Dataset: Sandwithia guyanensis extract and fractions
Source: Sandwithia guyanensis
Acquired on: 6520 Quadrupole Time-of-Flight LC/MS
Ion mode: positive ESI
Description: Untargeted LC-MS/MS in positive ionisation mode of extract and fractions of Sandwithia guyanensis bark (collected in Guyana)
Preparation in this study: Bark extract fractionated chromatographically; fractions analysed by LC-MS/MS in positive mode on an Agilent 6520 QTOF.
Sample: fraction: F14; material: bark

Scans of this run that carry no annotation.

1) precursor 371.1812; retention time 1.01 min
140.067(999) | 261.076(854) |
91.930(269) | 219.180(240) |
368.295(201) | 128.146(171)

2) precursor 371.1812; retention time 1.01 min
89.059(999) | 132.132(644) |
111.079(637) | 229.069(492) |
158.812(381) | 264.290(272) |
53.995(102) | 205.028(48)

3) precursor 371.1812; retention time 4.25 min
233.075(999) | 169.099(312) |
353.168(96) | 233.129(79) |
277.021(64) | 258.164(49) |
233.161(33)

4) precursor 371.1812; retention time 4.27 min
57.071(999) | 149.094(518) |
371.182(248) | 242.995(140) |
229.076(114) | 249.064(59) |
253.826(42) | 251.015(33) |
263.815(28)

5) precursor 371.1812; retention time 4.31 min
94.072(999) | 73.048(759) |
251.084(252) | 330.272(192) |
225.088(176) | 322.816(143) |
271.783(101) | 339.391(98) |
114.840(91) | 230.096(86) |
241.862(61) | 304.977(50) |
121.018(47) | 355.295(38) |
241.878(31)

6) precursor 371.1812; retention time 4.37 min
159.097(999) | 159.080(585) |
176.083(582) | 132.876(534) |
120.131(429) | 224.284(373) |
63.057(350) | 269.073(207) |
323.063(187) | 302.783(176) |
60.947(96) | 249.003(37)

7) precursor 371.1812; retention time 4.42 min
119.082(999) | 218.075(641) |
287.124(255) | 97.024(236) |
152.834(70) | 119.128(51) |
218.139(32)

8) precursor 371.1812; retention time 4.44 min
178.964(999) | 353.171(195) |
76.992(82) | 162.132(45) |
179.042(37)

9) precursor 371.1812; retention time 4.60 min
371.181(999) | 125.094(180) |
105.086(160) | 191.890(120) |
250.967(107) | 297.109(76) |
293.807(68) | 150.819(57) |
101.062(57)

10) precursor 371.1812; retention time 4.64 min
229.083(999) | 371.179(979) |
293.146(480) | 55.051(178) |
283.094(154) | 144.914(122) |
240.046(101) | 320.790(98) |
246.752(65) | 178.963(58)

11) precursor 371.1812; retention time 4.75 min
257.111(999) | 229.081(785) |
371.179(569) | 105.070(509) |
160.078(233) | 173.093(181) |
315.767(180) | 338.692(145) |
227.196(129) | 135.119(88) |
293.944(82) | 159.075(58) |
257.198(42)

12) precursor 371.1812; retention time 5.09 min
371.177(999) | 202.044(456) |
211.067(310) | 99.041(140) |
261.107(101) | 266.998(95) |
152.102(87) | 311.979(78) |
332.882(66) | 205.788(43) |
300.168(33) | 221.937(23)

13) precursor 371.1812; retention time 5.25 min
371.179(999) | 67.048(497) |
151.032(267) | 156.957(225) |
165.048(217) | 353.161(153) |
253.213(72) | 210.251(66) |
364.937(46) | 166.104(44)

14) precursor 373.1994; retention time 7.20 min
275.162(999) | 313.177(386) |
173.093(383) | 211.145(355) |
57.032(266) | 169.099(255) |
295.168(245) | 83.047(213) |
197.095(208) | 69.068(207) |
183.115(194) | 237.126(182) |
197.129(172) | 191.103(167) |
185.093(151) | 119.083(150) |
257.150(126) | 239.141(125) |
145.099(124) | 185.130(120) |
189.089(119) | 267.172(119) |
229.118(117) | 209.130(114) |
245.116(112) | 227.104(110) |
277.158(108) | 147.078(107)

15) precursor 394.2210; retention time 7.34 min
267.172(999) | 227.141(972) |
95.083(759) | 225.125(699) |
229.157(592) | 211.109(585) |
201.088(560) | 295.167(457) |
69.069(455) | 197.094(442) |
107.084(438) | 229.121(433) |
285.183(418) | 275.162(414) |
197.129(407) | 189.089(406) |
209.129(398) | 257.151(393) |
121.098(386) | 239.141(385) |
239.177(357) | 183.114(342) |
313.177(330) | 173.095(321) |
252.149(320) | 169.098(314) |
57.032(288) | 83.047(284)

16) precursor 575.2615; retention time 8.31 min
557.252(999) | 575.262(675) |
529.256(377) | 539.238(84) |
493.229(68) | 209.092(66) |
558.253(63) | 353.171(58) |
295.168(57) | 137.057(47) |
479.219(46) | 511.249(33) |
217.119(33) | 514.245(32) |
389.172(30) | 71.049(28) |
283.132(27) | 167.048(26) |
100.044(26) | 269.115(25) |
485.192(25) | 271.093(25) |
497.229(25) | 199.108(23) |
530.258(23) | 268.108(22) |
163.073(22) | 189.087(22)

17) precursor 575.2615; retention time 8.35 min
557.254(999) | 529.257(286) |
217.119(158) | 105.071(157) |
539.238(122) | 441.205(92) |
451.156(85) | 457.197(84) |
473.196(78) | 558.246(77) |
514.237(77) | 424.163(75) |
253.085(71) | 255.097(70) |
445.198(67) | 241.117(63) |
245.115(62) | 45.031(61) |
331.172(59) | 284.103(59) |
509.111(58) | 261.127(58) |
463.956(55) | 365.116(55) |
404.461(53) | 558.961(49) |
252.110(47) | 464.189(45)

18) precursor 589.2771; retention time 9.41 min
269.118(999) | 589.276(761) |
270.126(606) | 571.264(592) |
257.152(299) | 187.073(269) |
543.268(250) | 242.130(230) |
257.116(193) | 213.124(190) |
99.043(183) | 225.130(154) |
285.111(150) | 97.063(145) |
428.182(143) | 273.150(136) |
369.169(131) | 267.101(125) |
254.127(124) | 280.212(120) |
241.122(114) | 225.088(113) |
175.075(108) | 209.091(96) |
489.176(95) | 227.139(89) |
223.108(83) | 137.095(83)

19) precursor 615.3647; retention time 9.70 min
579.342(999) | 109.100(981) |
273.129(919) | 217.124(719) |
145.099(678) | 323.198(645) |
349.176(564) | 511.277(512) |
346.189(509) | 455.218(477) |
437.213(473) | 561.334(470) |
440.258(465) | 271.148(464) |
597.344(459) | 265.155(452) |
475.254(447) | 598.365(438) |
497.267(415) | 312.146(388) |
487.251(380) | 569.364(374) |
459.252(365) | 123.115(364) |
173.133(362) | 265.083(354) |
181.085(347) | 213.088(345)

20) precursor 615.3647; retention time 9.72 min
597.355(999) | 163.110(986) |
230.109(966) | 241.090(964) |
357.183(865) | 551.353(759) |
291.136(750) | 123.081(749) |
99.043(727) | 255.096(726) |
201.089(653) | 487.247(628) |
324.207(626) | 111.081(613) |
329.154(601) | 236.149(579) |
121.104(572) | 483.293(514) |
191.108(467) | 538.310(460) |
355.203(457) | 615.364(451) |
569.330(441) | 365.208(423) |
237.091(420) | 561.325(407) |
109.099(398) | 359.201(383)

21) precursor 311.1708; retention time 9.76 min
99.081(999) | 87.080(537) |
111.042(535) | 71.050(470) |
154.075(437) | 238.131(233) |
180.094(187) | 203.084(106) |
177.056(82) | 109.874(50) |
154.131(21)

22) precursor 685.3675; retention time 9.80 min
685.370(999) | 310.191(158) |
245.115(61) | 642.245(59) |
148.081(58) | 401.202(49) |
667.432(37) | 136.117(35) |
369.163(35) | 357.199(34) |
355.187(34) | 429.222(33) |
99.078(32) | 371.177(30) |
517.212(29) | 639.163(28) |
125.095(22) | 540.316(20) |
145.062(20) | 407.159(19) |
340.198(15) | 301.140(13) |
683.338(12) | 489.182(9) |
431.260(9) | 572.551(7) |
96.042(7) | 654.189(6)

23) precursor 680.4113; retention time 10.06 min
297.185(999) | 279.175(401) |
315.196(361) | 313.179(322) |
253.156(208) | 231.138(199) |
217.122(197) | 269.188(194) |
229.121(182) | 239.141(171) |
295.170(170) | 331.191(157) |
213.126(151) | 189.091(145) |
274.148(140) | 229.159(120) |
299.202(112) | 83.085(111) |
171.079(110) | 201.130(108) |
133.099(107) | 179.104(104) |
123.115(104) | 463.250(100) |
263.127(94) | 255.172(94) |
626.357(94) | 231.170(93)

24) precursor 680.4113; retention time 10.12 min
297.185(999) | 217.085(429) |
255.171(359) | 313.179(350) |
315.195(338) | 229.122(272) |
269.189(253) | 253.122(242) |
85.064(207) | 412.217(200) |
258.117(191) | 231.136(168) |
257.154(167) | 247.135(161) |
223.150(152) | 137.094(147) |
255.138(146) | 165.054(144) |
263.127(139) | 259.168(138) |
295.170(138) | 353.209(135) |
237.123(132) | 451.246(126) |
192.108(125) | 244.141(114) |
227.146(109) | 247.087(108)

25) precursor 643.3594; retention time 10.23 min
275.165(999) | 445.243(846) |
77.036(821) | 95.084(819) |
93.068(776) | 107.084(771) |
313.183(714) | 643.354(693) |
250.169(686) | 267.176(634) |
147.075(634) | 219.090(629) |
563.354(583) | 249.166(582) |
139.111(555) | 349.175(547) |
97.100(536) | 537.333(525) |
121.101(523) | 202.129(519) |
463.296(489) | 423.322(474) |
229.157(458) | 307.164(448) |
161.095(424) | 579.333(400) |
511.247(397) | 123.075(392)

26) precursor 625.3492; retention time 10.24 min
123.117(999) | 133.099(874) |
203.141(857) | 121.101(804) |
607.341(766) | 259.150(678) |
277.158(663) | 579.340(626) |
189.126(590) | 213.128(552) |
239.189(515) | 481.237(493) |
565.330(475) | 608.346(468) |
238.100(455) | 437.245(452) |
221.132(451) | 224.156(430) |
293.114(415) | 185.058(410) |
185.132(402) | 590.329(391) |
395.239(390) | 386.220(387) |
565.208(385) | 269.152(376) |
137.058(370) | 279.174(365)

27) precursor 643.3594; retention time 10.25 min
109.101(999) | 571.318(883) |
123.116(858) | 607.339(782) |
254.122(621) | 173.135(619) |
317.151(602) | 54.066(579) |
495.285(575) | 315.192(562) |
191.108(548) | 367.168(524) |
625.347(519) | 238.134(501) |
161.094(479) | 359.196(477) |
275.164(444) | 315.138(440) |
497.307(436) | 347.192(424) |
146.067(398) | 561.332(395) |
192.088(391) | 241.083(376) |
537.335(376) | 239.104(371) |
255.093(357) | 295.168(356)

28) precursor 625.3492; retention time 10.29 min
565.333(999) | 313.181(814) |
375.200(783) | 547.276(715) |
463.228(683) | 135.079(656) |
215.069(626) | 97.066(622) |
199.113(607) | 147.118(599) |
121.100(585) | 201.090(581) |
296.173(542) | 505.344(531) |
607.346(530) | 211.149(514) |
255.097(475) | 264.183(469) |
421.249(468) | 466.243(463) |
561.338(452) | 439.265(434) |
589.328(426) | 533.296(408) |
500.280(403) | 57.036(403) |
211.111(395) | 547.312(391)

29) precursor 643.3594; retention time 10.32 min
95.085(999) | 579.348(844) |
93.069(795) | 199.110(691) |
607.347(675) | 547.315(661) |
267.174(653) | 187.074(629) |
121.052(619) | 135.080(614) |
337.218(609) | 146.101(602) |
381.217(596) | 327.175(575) |
389.247(569) | 489.256(562) |
163.109(558) | 147.117(557) |
203.177(498) | 625.344(496) |
437.261(488) | 314.183(474) |
229.117(453) | 643.352(428) |
571.288(427) | 598.488(423) |
554.210(420) | 269.115(414)

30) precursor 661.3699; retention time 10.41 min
313.180(999) | 295.168(326) |
203.068(316) | 351.192(307) |
133.102(285) | 239.176(257) |
267.174(252) | 296.170(242) |
177.129(241) | 275.125(224) |
237.125(219) | 148.085(216) |
173.094(185) | 299.158(181) |
190.134(178) | 109.100(176) |
239.142(175) | 291.119(175) |
295.208(173) | 309.109(165) |
271.133(162) | 257.153(160) |
183.117(160) | 285.183(159) |
189.089(158) | 215.106(157) |
270.159(155) | 275.165(153)

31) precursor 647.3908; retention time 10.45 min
271.168(999) | 175.112(564) |
281.188(560) | 231.137(476) |
299.201(468) | 121.100(407) |
171.114(305) | 313.179(288) |
255.175(288) | 189.091(274) |
159.078(258) | 147.113(225) |
263.179(220) | 107.048(215) |
255.207(187) | 95.084(186) |
261.217(183) | 223.145(172) |
285.182(167) | 272.171(162) |
438.210(156) | 145.100(152) |
193.046(152) | 111.079(151) |
243.172(150) | 168.093(146) |
243.138(146) | 239.143(144)

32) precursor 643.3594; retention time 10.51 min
257.150(999) | 107.085(973) |
201.128(902) | 199.108(877) |
156.095(870) | 311.164(805) |
254.129(779) | 579.345(779) |
135.118(724) | 285.186(658) |
309.179(610) | 109.100(597) |
187.074(592) | 209.095(592) |
222.135(589) | 550.209(583) |
241.121(576) | 382.223(574) |
163.111(573) | 344.179(549) |
328.121(543) | 173.060(538) |
295.168(533) | 237.130(521) |
160.081(515) | 277.156(496) |
265.159(494) | 235.109(487)

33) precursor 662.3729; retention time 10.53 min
331.190(999) | 295.171(898) |
314.180(753) | 276.162(638) |
69.070(603) | 189.126(569) |
276.141(557) | 548.287(551) |
270.192(534) | 187.073(519) |
173.130(516) | 313.180(515) |
240.177(494) | 197.091(482) |
241.122(462) | 169.085(417) |
268.175(413) | 155.084(410) |
122.104(393) | 221.117(380) |
109.062(360) | 213.088(360) |
298.189(341) | 303.194(338) |
237.125(334) | 160.082(330) |
485.188(326) | 231.134(311)

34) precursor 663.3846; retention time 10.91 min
299.198(999) | 271.170(624) |
231.137(321) | 281.190(286) |
199.109(265) | 85.063(228) |
55.054(210) | 213.127(205) |
241.155(204) | 159.080(189) |
189.125(178) | 107.083(169) |
239.178(163) | 211.145(162) |
243.138(161) | 109.099(158) |
69.032(147) | 536.321(147) |
269.150(144) | 225.125(136) |
331.179(133) | 301.177(133) |
297.184(129) | 45.032(129) |
215.141(129) | 317.210(122) |
205.085(121) | 457.237(116)

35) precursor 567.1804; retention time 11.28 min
409.086(999) | 453.078(946) |
347.053(715) | 349.102(387) |
95.084(379) | 435.066(378) |
539.274(302) | 405.165(284) |
303.028(282) | 465.150(278) |
107.084(275) | 147.118(274) |
381.051(268) | 250.104(252) |
421.049(231) | 111.043(227) |
409.055(221) | 495.192(216) |
343.139(215) | 329.405(154) |
409.228(129) | 391.035(121) |
521.260(96) | 264.086(78) |
141.101(74) | 409.203(68) |
409.302(61) | 173.105(59)

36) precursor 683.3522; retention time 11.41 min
683.354(999) | 354.178(143) |
127.074(25) | 370.169(18) |
272.080(18) | 233.143(16) |
257.188(16) | 355.180(15) |
261.142(15) | 311.161(14) |
337.169(12) | 353.170(12) |
198.092(11) | 371.838(11) |
354.748(10) | 202.095(10) |
665.330(9) | 159.113(8) |
352.161(8) | 336.163(7) |
177.079(7) | 107.047(7) |
369.161(6) | 427.237(6) |
564.435(6) | 591.341(5)

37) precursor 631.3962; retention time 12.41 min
297.182(999) | 271.167(799) |
271.203(538) | 299.197(494) |
315.194(475) | 171.115(473) |
175.111(461) | 269.192(437) |
123.080(432) | 57.069(311) |
163.108(293) | 201.124(289) |
55.053(282) | 189.091(281) |
213.124(273) | 231.136(270) |
325.175(262) | 258.194(249) |
227.106(248) | 229.122(226) |
251.177(222) | 241.723(221) |
107.083(215) | 108.089(212) |
123.114(190) | 253.157(190) |
401.170(182) | 183.115(176)

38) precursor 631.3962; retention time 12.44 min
297.185(999) | 299.201(755) |
175.109(681) | 271.169(675) |
173.095(607) | 137.092(410) |
213.125(400) | 133.026(399) |
279.174(375) | 317.212(361) |
211.146(360) | 260.171(351) |
161.126(336) | 315.196(317) |
173.129(309) | 281.186(271) |
221.089(266) | 163.145(251) |
521.357(235) | 199.147(215) |
207.118(211) | 585.357(202) |
215.141(199) | 145.096(188) |
121.099(186) | 281.150(182) |
69.068(174) | 283.201(173)

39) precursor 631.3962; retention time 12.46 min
281.193(999) | 211.150(977) |
274.188(789) | 263.141(699) |
175.111(677) | 161.093(670) |
224.159(582) | 231.132(566) |
156.090(504) | 199.076(475) |
95.084(469) | 213.129(466) |
185.131(462) | 251.174(453) |
202.093(451) | 243.104(404) |
147.115(400) | 225.166(396) |
232.140(392) | 273.110(359) |
236.183(351) | 315.197(339) |
241.118(332) | 201.122(304) |
393.186(264) | 257.148(263) |
199.149(260) | 241.192(255)

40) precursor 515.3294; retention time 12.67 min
113.060(999) | 399.216(855) |
269.147(752) | 201.089(640) |
118.039(632) | 200.078(630) |
231.099(598) | 175.072(536) |
131.047(531) | 497.328(512) |
215.103(497) | 107.083(492) |
187.071(475) | 270.151(341) |
54.971(273) | 471.469(229) |
174.064(187) | 132.020(183) |
269.995(166) | 212.118(161) |
181.957(152) | 344.248(142) |
327.141(109) | 151.880(102) |
159.115(102) | 301.038(93) |
326.178(92) | 399.768(52)

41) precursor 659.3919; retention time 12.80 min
257.153(999) | 297.187(857) |
299.202(721) | 211.148(609) |
225.162(578) | 121.064(530) |
213.127(481) | 271.168(467) |
253.161(444) | 157.102(401) |
641.348(395) | 267.134(380) |
595.381(370) | 189.128(365) |
169.098(362) | 390.233(347) |
260.135(339) | 163.145(337) |
143.084(315) | 345.207(289) |
239.143(289) | 315.192(271) |
135.079(260) | 301.081(255) |
287.200(252) | 425.234(250) |
231.137(236) | 253.194(231)

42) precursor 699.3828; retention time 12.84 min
699.386(999) | 653.383(301) |
339.195(74) | 155.067(42) |
385.025(33) | 654.874(25) |
291.190(24) | 654.385(23) |
213.088(22) | 337.177(20) |
311.154(18) | 653.517(17) |
308.214(14) | 583.388(14) |
695.870(12) | 302.218(12) |
146.885(11) | 268.106(10) |
191.180(10) | 387.178(7) |
422.461(6)

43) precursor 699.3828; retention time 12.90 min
699.385(999) | 653.379(311) |
654.379(39) | 627.379(23) |
91.052(22) | 153.088(15) |
653.839(14) | 337.175(14) |
681.575(12) | 147.115(11) |
655.381(11) | 500.322(10) |
667.428(10) | 657.158(10) |
654.011(10) | 235.128(9) |
213.088(9) | 641.355(7) |
607.408(7) | 654.100(6)

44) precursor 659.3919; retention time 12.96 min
299.165(999) | 213.162(691) |
281.192(671) | 269.191(606) |
371.219(424) | 297.182(405) |
449.194(404) | 299.198(401) |
244.104(352) | 257.153(329) |
169.098(304) | 223.149(270) |
199.144(247) | 213.123(213) |
83.087(200) | 282.190(171) |
608.585(133) | 82.866(122) |
307.204(110) | 231.139(106) |
300.906(98) | 242.793(86) |
226.110(77) | 613.379(67) |
269.246(62) | 210.134(59) |
449.254(48) | 297.221(43)

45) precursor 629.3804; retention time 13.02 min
183.116(999) | 239.177(960) |
281.191(954) | 225.163(849) |
255.137(772) | 295.172(752) |
313.181(741) | 173.095(740) |
257.152(721) | 253.194(698) |
83.048(600) | 225.128(556) |
267.173(541) | 275.163(531) |
69.069(499) | 211.147(471) |
175.146(447) | 229.120(437) |
221.130(435) | 197.132(427) |
405.260(399) | 195.118(374) |
107.083(373) | 238.169(361) |
189.088(360) | 240.141(348) |
163.109(340) | 331.193(322)

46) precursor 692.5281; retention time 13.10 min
226.180(999) | 86.096(484) |
353.280(317) | 210.150(251) |
198.187(82) | 227.185(64) |
354.280(48) | 159.075(46) |
282.197(44) | 121.063(35) |
91.053(31) | 465.166(26) |
579.445(23) | 87.101(21)

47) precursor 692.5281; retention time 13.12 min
226.180(999) | 353.280(380) |
86.097(318) | 198.184(159) |
210.149(126) | 579.447(76) |
227.183(73) | 354.281(57) |
111.081(42) | 112.111(35) |
87.099(31) | 199.186(25) |
221.111(24) | 557.252(21) |
298.185(20)

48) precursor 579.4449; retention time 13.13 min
226.179(999) | 86.096(554) |
100.111(238) | 198.184(215) |
353.280(156) | 579.446(38) |
44.055(22) | 227.181(22)

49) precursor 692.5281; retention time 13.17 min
226.181(999) | 86.097(336) |
353.280(333) | 198.184(146) |
210.149(121) | 579.449(64) |
109.065(43) | 227.183(32) |
692.534(31) | 490.212(29)

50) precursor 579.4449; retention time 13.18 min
226.180(999) | 86.096(595) |
100.111(224) | 198.184(181) |
353.281(122) | 227.183(46) |
87.100(26) | 210.151(20)

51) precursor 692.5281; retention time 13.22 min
226.181(999) | 353.280(369) |
86.097(363) | 210.149(164) |
227.183(83) | 198.185(79) |
579.444(59) | 692.534(46) |
270.204(37) | 100.111(36) |
55.054(34) | 225.165(30) |
123.045(27) | 81.067(26) |
162.063(24) | 211.150(22) |
149.096(22)
